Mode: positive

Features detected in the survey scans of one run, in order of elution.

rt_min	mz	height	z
11.89	616.459	3.2e1	-
11.89	165.986	1.5e1	-
11.89	243.890	1.4e1	-
11.90	371.270	1.3e1	-
11.91	115.968	2.6e1	-
11.92	586.445	1.3e1	-
11.92	100.011	1.3e1	-
11.93	141.961	6.0e1	-
11.93	158.962	4.8e1	-
11.93	542.426	2.6e1	1
11.94	497.342	2.6e1	-
11.94	130.968	1.8e1	-
11.95	529.407	4.1e1	-
11.95	438.370	1.5e1	-
11.95	269.210	1.5e1	-
11.96	117.963	1.4e1	-
11.97	115.964	2.8e1	-
11.97	145.952	1.6e1	-
11.97	529.266	1.5e1	-
11.97	313.238	6.6e1	-
11.97	110.018	3.5e1	-
11.98	485.381	4.3e1	-
11.98	512.409	3.7e1	-
11.99	433.234	6.9e1	-
11.99	247.230	1.6e1	-
11.99	241.882	1.5e1	-
11.99	660.477	1.5e1	-
12.00	358.268	4.5e1	-
12.00	616.471	3.0e1	-
12.01	471.254	3.8e1	-
12.01	416.302	1.7e1	-
12.01	472.244	1.4e1	-
12.02	482.394	1.8e1	-
12.02	101.074	1.6e1	-
12.02	489.350	3.9e1	-
12.02	117.958	1.5e1	-
12.03	498.405	5.1e1	-
12.03	411.347	3.5e1	-
12.03	113.014	2.3e1	-
12.03	102.092	1.3e1	-
